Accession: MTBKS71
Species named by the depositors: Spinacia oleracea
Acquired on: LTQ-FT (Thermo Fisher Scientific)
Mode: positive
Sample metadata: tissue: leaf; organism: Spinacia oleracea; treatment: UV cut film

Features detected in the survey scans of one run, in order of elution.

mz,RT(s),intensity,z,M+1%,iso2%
1121.930,1262,2.2e4,2,124,-
1047.198,1262,2.1e4,3,116,-
982.054,1262,2.1e4,-,-,-
981.939,1262,2.0e4,2,92,-
1208.463,1262,1.9e4,-,-,-
924.531,1262,1.9e4,-,-,-
981.817,1262,1.7e4,2,108,-
614.287,1262,1.6e4,-,-,-
982.379,1262,1.5e4,-,-,-
425.273,1262,1.5e4,-,-,-
1121.858,1262,1.4e4,-,-,-
394.895,1262,1.3e4,-,-,-
460.709,1262,1.2e4,-,-,-
982.502,1262,9.9e3,2,107,-
981.689,1262,9.2e3,-,-,-
1309.501,1262,8.1e3,-,-,-
425.093,1263,2.9e4,-,-,-
924.120,1263,2.3e4,-,-,-
591.172,1263,2.2e4,-,-,-
1047.659,1263,1.9e4,-,-,-
656.220,1263,1.8e4,-,-,-
921.403,1263,1.3e4,-,-,-
873.002,1263,9.0e3,-,-,-
925.296,1263,9.0e3,-,-,-
665.309,1265,2.6e4,-,-,-
1047.737,1265,1.8e4,-,-,-
872.944,1265,1.0e4,-,-,-
1209.690,1265,9.0e3,-,-,-
614.281,1267,2.4e4,-,-,-
691.061,1267,2.3e4,-,-,-
552.857,1267,2.1e4,-,-,-
789.787,1267,1.9e4,-,-,-
950.331,1267,1.4e4,-,-,-
1140.659,1267,1.2e4,-,-,-
786.283,1269,2.1e4,1,27,-
817.523,1269,1.6e4,-,-,-
308.001,1269,1.2e4,-,-,-
511.327,1269,1.2e4,-,-,-
425.279,1269,1.2e4,-,-,-
681.355,1269,1.2e4,-,-,-
540.948,1271,2.8e4,-,-,-
668.277,1271,2.3e4,1,33,-
551.854,1271,9.3e3,-,-,-
691.033,1272,2.0e4,-,-,-
614.254,1272,1.9e4,-,-,-
394.879,1272,1.3e4,-,-,-
656.220,1274,1.6e4,-,-,-
484.186,1274,1.0e4,-,-,-
995.267,1276,2.0e4,1,54,-
591.172,1276,1.6e4,-,-,-
394.882,1276,9.9e3,-,-,-
639.193,1276,9.5e3,-,-,-
769.277,1278,1.7e4,-,-,-
958.444,1280,2.7e4,2,92,-
502.587,1280,1.3e4,-,-,-
593.245,1280,1.2e4,-,-,-
309.998,1280,1.2e4,-,-,-
610.142,1280,1.1e4,-,-,-
639.298,1280,9.7e3,3,94,-
905.337,1282,1.9e4,1,51,-
308.001,1282,1.1e4,-,-,-
646.171,1282,8.7e3,1,46,-
552.816,1284,1.5e4,-,-,-
502.565,1284,1.1e4,-,-,-
460.683,1284,1.0e4,-,-,-
394.873,1284,9.9e3,-,-,-
647.220,1284,9.2e3,-,-,-
743.168,1285,1.6e4,-,-,-
471.150,1285,1.1e4,-,-,-
1009.285,1287,2.7e4,-,-,-
614.257,1287,2.0e4,-,-,-
493.192,1287,1.8e4,-,-,-
394.885,1287,1.3e4,-,-,-
425.259,1287,1.2e4,-,-,-
483.208,1287,1.2e4,-,-,-
552.834,1289,1.7e4,-,-,-
541.281,1289,1.1e4,-,-,-
236.184,1291,2.6e4,-,-,-
552.824,1291,1.0e4,-,-,-
787.195,1293,1.5e4,-,-,-
308.001,1293,8.9e3,-,-,-
312.125,1293,8.2e3,-,-,-
509.093,1295,1.9e4,-,-,-
614.273,1297,1.8e4,-,-,-
502.589,1297,1.2e4,-,-,-
765.225,1299,2.7e4,1,48,-
655.200,1299,2.2e4,-,-,-
870.269,1299,2.0e4,-,-,-
789.758,1299,1.7e4,-,-,-
1382.040,1299,1.3e4,-,-,-
599.198,1301,2.0e4,-,-,-
460.700,1301,1.0e4,-,-,-
789.742,1303,1.2e4,-,-,-
1036.025,1303,9.0e3,-,-,-
1201.387,1305,2.8e4,-,-,-
855.331,1305,1.3e4,1,42,-
541.282,1307,1.7e4,-,-,-
469.354,1307,1.4e4,-,-,-
381.036,1307,1.2e4,-,-,-
525.182,1309,2.9e4,-,-,-
614.283,1309,2.0e4,-,-,-
691.066,1309,2.0e4,-,-,-
542.209,1309,1.8e4,-,-,-
552.856,1309,1.6e4,-,-,-
394.898,1309,1.4e4,-,-,-
921.410,1309,1.2e4,-,-,-
236.184,1311,2.1e4,-,-,-
785.252,1311,1.9e4,1,52,-
789.768,1311,1.5e4,-,-,-
386.108,1311,8.6e3,-,-,-
840.258,1313,2.9e4,-,-,-
460.710,1313,9.9e3,-,-,-
368.569,1313,8.8e3,-,-,-
994.690,1314,2.7e4,-,-,-
994.439,1314,2.1e4,2,164,-
1293.548,1316,1.5e4,-,-,-
439.292,1316,9.1e3,-,-,-
1036.333,1316,8.8e3,-,-,-
833.215,1319,2.3e4,-,-,-
966.180,1319,1.3e4,-,-,-
982.284,1319,8.5e3,-,-,-
691.006,1321,2.5e4,-,-,-
614.230,1321,2.3e4,-,-,-
789.727,1321,2.1e4,-,-,-
872.285,1321,2.0e4,-,-,-
394.871,1321,1.9e4,-,-,-
502.559,1321,1.5e4,-,-,-
460.681,1321,1.4e4,-,-,-
368.546,1321,1.3e4,-,-,-
552.804,1321,1.2e4,-,-,-
965.179,1321,9.8e3,-,-,-
1097.694,1321,8.1e3,-,-,-
502.568,1323,1.8e4,-,-,-
921.361,1323,1.7e4,-,-,-
425.251,1323,1.7e4,-,-,-
394.877,1323,1.5e4,-,-,-
460.688,1323,1.4e4,-,-,-
249.206,1323,9.3e3,-,-,-
552.830,1325,2.4e4,-,-,-
1241.478,1325,2.0e4,-,-,-
394.881,1325,2.0e4,-,-,-
425.255,1325,1.9e4,-,-,-
431.192,1325,1.7e4,-,-,-
1105.624,1325,1.6e4,-,-,-
368.554,1325,1.2e4,-,-,-
1134.532,1327,2.0e4,2,97,-
1120.733,1327,1.9e4,-,-,-
1029.097,1327,1.9e4,-,-,-
671.218,1327,1.6e4,-,-,-
667.246,1327,1.5e4,-,-,-
207.138,1327,1.2e4,-,-,-
708.272,1327,1.0e4,-,-,-
368.550,1327,9.2e3,-,-,-
614.260,1329,2.7e4,-,-,-
1029.261,1329,2.6e4,-,-,-
502.575,1329,2.0e4,-,-,-
687.191,1329,1.7e4,-,-,-
460.695,1329,1.6e4,-,-,-
425.262,1329,1.6e4,-,-,-
394.886,1329,1.6e4,-,-,-
1029.435,1329,1.4e4,-,-,-
368.558,1329,1.0e4,-,-,-
1105.651,1331,1.5e4,-,-,-
921.383,1331,1.4e4,-,-,-
552.837,1333,1.8e4,-,-,-
553.240,1333,1.6e4,-,-,-
381.036,1333,1.2e4,-,-,-
492.245,1333,1.2e4,-,-,-
374.160,1333,9.3e3,-,-,-
266.233,1333,8.7e3,-,-,-
614.266,1334,2.3e4,-,-,-
926.666,1334,2.3e4,-,-,-
926.916,1334,1.4e4,-,-,-
925.914,1334,1.4e4,-,-,-
460.702,1334,1.1e4,-,-,-
368.563,1334,9.4e3,-,-,-
1232.408,1334,8.8e3,-,-,-
263.149,1334,8.4e3,-,-,-
691.048,1336,2.3e4,-,-,-
789.766,1336,2.0e4,-,-,-
552.842,1336,2.0e4,-,-,-
502.583,1336,1.4e4,-,-,-
425.264,1336,1.3e4,-,-,-
639.204,1338,1.8e4,-,-,-
769.278,1338,1.6e4,-,-,-
691.024,1338,1.4e4,-,-,-
308.001,1338,1.4e4,-,-,-
614.249,1338,1.2e4,-,-,-
812.416,1338,1.1e4,-,-,-
309.998,1338,1.0e4,-,-,-
789.747,1338,1.0e4,-,-,-
266.233,1338,8.1e3,-,-,-
1215.401,1342,2.4e4,1,31,-
1201.386,1342,1.3e4,-,-,-
698.288,1344,2.6e4,-,-,-
427.285,1344,2.5e4,-,-,-
1089.591,1344,2.1e4,1,44,-
425.276,1344,1.4e4,-,-,-
1050.572,1344,1.2e4,2,136,-
425.268,1344,1.1e4,-,-,-
522.343,1344,9.3e3,-,-,-
1071.395,1346,1.4e4,1,62,-
672.251,1346,1.1e4,-,-,-
771.272,1350,1.7e4,1,45,-
236.184,1352,2.7e4,-,-,-
614.274,1352,2.2e4,-,-,-
497.312,1352,2.2e4,1,32,-
479.301,1352,1.9e4,-,-,-
919.253,1352,1.6e4,-,-,-
425.270,1352,1.4e4,-,-,-
966.291,1352,1.2e4,-,-,-
552.850,1354,1.9e4,-,-,-
502.593,1354,1.4e4,-,-,-
921.404,1354,1.3e4,-,-,-
460.712,1354,1.2e4,-,-,-
350.117,1355,2.4e4,-,-,-
394.894,1355,1.4e4,-,-,-
309.998,1355,1.1e4,-,-,-
469.354,1359,1.3e4,1,27,-
1069.341,1361,2.8e4,1,63,18
541.282,1361,1.3e4,3,61,-
789.812,1361,9.7e3,-,-,-
921.444,1361,8.4e3,-,-,-
610.213,1363,8.7e3,-,-,-
1300.053,1365,1.6e4,-,-,-
460.715,1365,1.4e4,-,-,-
425.280,1365,1.0e4,-,-,-
1001.258,1365,1.0e4,-,-,-
1017.228,1365,8.3e3,-,-,-
1382.088,1367,1.6e4,-,-,-
502.599,1367,1.4e4,-,-,-
309.998,1367,1.3e4,-,-,-
614.303,1367,1.1e4,-,-,-
612.210,1367,1.1e4,-,-,-
350.117,1369,2.7e4,1,24,-
266.233,1369,1.1e4,-,-,-
503.249,1369,1.0e4,-,-,-
425.286,1369,8.4e3,-,-,-
382.030,1369,8.4e3,-,-,-
520.276,1371,1.9e4,-,-,-
394.898,1371,1.4e4,-,-,-
451.164,1371,1.4e4,-,-,-
691.042,1373,1.9e4,-,-,-
932.320,1373,1.7e4,1,33,-
552.833,1373,1.6e4,-,-,-
502.577,1373,1.1e4,-,-,-
429.176,1375,1.5e4,-,-,-
368.568,1375,8.7e3,-,-,-
691.056,1377,2.2e4,-,-,-
641.172,1377,1.3e4,-,-,-
614.252,1377,1.0e4,-,-,-
691.030,1377,9.3e3,-,-,-
266.233,1377,8.9e3,-,-,-
394.904,1378,1.6e4,-,-,-
460.720,1378,1.4e4,-,-,-
935.955,1378,1.0e4,2,94,-
378.030,1378,8.3e3,-,-,-
615.216,1380,2.5e4,-,-,-
724.283,1380,1.4e4,-,-,-
1081.478,1380,1.3e4,-,-,-
308.001,1380,1.2e4,-,-,-
394.885,1380,1.1e4,-,-,-
522.249,1382,2.1e4,-,-,-
709.273,1382,9.9e3,-,-,-
789.785,1384,1.5e4,-,-,-
394.899,1384,1.2e4,-,-,-
502.598,1384,1.2e4,-,-,-
425.277,1384,1.1e4,-,-,-
368.573,1384,1.0e4,-,-,-
236.184,1386,2.2e4,-,-,-
614.280,1386,1.9e4,-,-,-
1105.682,1386,1.3e4,-,-,-
1063.332,1386,1.0e4,-,-,-
349.186,1388,1.6e4,-,-,-
610.213,1390,8.7e3,-,-,-
236.184,1391,2.5e4,-,-,-
691.044,1391,2.1e4,-,-,-
552.837,1391,1.6e4,-,-,-
541.282,1391,1.5e4,-,-,-
425.263,1391,1.3e4,-,-,-
394.889,1391,1.3e4,-,-,-
619.203,1391,1.2e4,-,-,-
502.581,1391,1.1e4,-,-,-
460.701,1391,1.0e4,-,-,-
368.564,1391,8.6e3,-,-,-
1039.332,1393,1.1e4,-,-,-
519.208,1397,1.7e4,1,28,-
539.271,1397,1.3e4,-,-,-
812.420,1397,1.2e4,-,-,-
611.288,1399,2.1e4,-,-,-
473.202,1399,1.9e4,-,-,-
552.847,1399,1.5e4,-,-,-
520.233,1399,1.3e4,-,-,-
1382.079,1399,1.2e4,-,-,-
855.332,1399,1.1e4,-,-,-
809.329,1401,9.7e3,-,-,-
709.272,1401,8.4e3,-,-,-
882.631,1403,1.8e4,-,-,-
309.998,1403,1.2e4,-,-,-
460.727,1403,1.1e4,-,-,-
308.001,1403,1.1e4,-,-,-
614.286,1404,2.3e4,-,-,-
552.862,1404,2.1e4,-,-,-
827.408,1404,1.8e4,-,-,-
882.447,1404,1.6e4,-,-,-
425.281,1404,1.6e4,-,-,-
394.905,1404,1.5e4,-,-,-
502.601,1404,1.5e4,-,-,-
921.427,1404,1.4e4,-,-,-
1105.705,1404,1.4e4,-,-,-
460.722,1404,1.2e4,-,-,-
970.696,1404,1.2e4,-,-,-
425.288,1404,1.0e4,-,-,-
970.596,1404,1.0e4,-,-,-
1215.480,1404,9.7e3,-,-,-
1119.524,1404,9.4e3,-,-,-
882.813,1404,8.8e3,-,-,-
1069.342,1404,8.7e3,-,-,-
615.405,1404,8.0e3,-,-,-
1298.604,1406,2.4e4,-,-,-
691.085,1406,2.1e4,-,-,-
614.298,1406,2.0e4,-,-,-
789.798,1406,2.0e4,-,-,-
552.870,1406,1.7e4,-,-,-
579.209,1406,1.6e4,-,-,-
695.365,1406,1.5e4,1,35,-
970.798,1406,1.4e4,-,-,-
1382.116,1406,1.3e4,-,-,-
394.910,1406,1.2e4,-,-,-
970.392,1406,1.2e4,-,-,-
368.578,1406,1.1e4,-,-,-
970.495,1406,1.1e4,-,-,-
502.609,1406,1.1e4,-,-,-
519.333,1406,1.0e4,-,-,-
691.100,1406,8.1e3,-,-,-
1149.536,1408,2.7e4,1,57,-
691.072,1408,2.4e4,-,-,-
882.719,1408,1.3e4,-,-,-
769.402,1410,1.5e4,-,-,-
249.206,1410,8.7e3,-,-,-
933.312,1412,2.2e4,-,-,-
484.185,1412,1.6e4,-,-,-
1043.494,1412,1.3e4,2,105,-
614.305,1412,9.1e3,-,-,-
591.208,1414,2.4e4,-,-,-
1075.434,1414,1.9e4,-,-,-
826.306,1414,1.3e4,-,-,-
382.030,1414,9.0e3,-,-,-
614.292,1416,1.9e4,-,-,-
626.246,1418,2.1e4,1,33,-
691.036,1418,1.8e4,-,-,-
614.260,1418,1.7e4,-,-,-
639.240,1418,1.6e4,-,-,-
394.882,1418,1.1e4,-,-,-
921.382,1418,9.7e3,-,-,-
477.322,1418,9.5e3,-,-,-
1105.642,1418,9.4e3,-,-,-
691.065,1419,1.8e4,-,-,-
459.311,1419,1.3e4,-,-,-
839.372,1421,2.0e4,1,45,-
1124.686,1421,1.7e4,-,-,-
502.604,1421,8.9e3,-,-,-
1177.493,1423,2.7e4,1,67,-
552.856,1423,1.8e4,-,-,-
789.786,1423,1.6e4,-,-,-
460.717,1423,1.5e4,-,-,-
1383.610,1423,1.3e4,1,88,-
381.036,1423,1.2e4,-,-,-
1105.684,1425,1.1e4,-,-,-
509.130,1427,1.7e4,-,-,-
308.001,1427,1.3e4,-,-,-
810.889,1427,1.2e4,-,-,-
695.365,1427,8.8e3,-,-,-
973.466,1428,1.2e4,-,-,-
828.413,1428,9.5e3,-,-,-
551.854,1428,9.4e3,-,-,-
592.204,1430,2.4e4,-,-,-
552.847,1430,1.7e4,-,-,-
425.267,1430,1.3e4,-,-,-
1382.067,1430,1.1e4,-,-,-
460.707,1430,1.1e4,-,-,-
394.901,1432,1.4e4,-,-,-
1039.469,1432,1.2e4,1,63,-
1025.509,1432,9.5e3,2,145,-
610.213,1432,9.4e3,-,-,-
1139.656,1434,1.7e4,-,-,-
308.001,1434,1.4e4,-,-,-
839.337,1434,1.1e4,-,-,-
491.232,1434,1.0e4,-,-,-
827.408,1435,2.1e4,1,52,-
455.192,1435,1.5e4,-,-,-
855.331,1435,1.1e4,-,-,-
695.365,1437,2.0e4,1,52,-
614.297,1437,1.9e4,-,-,-
1268.592,1437,1.4e4,-,-,-
502.610,1437,1.1e4,-,-,-
973.466,1437,1.0e4,1,66,-
519.333,1437,9.1e3,-,-,-
841.422,1437,9.1e3,1,53,-
1177.495,1439,2.8e4,1,62,-
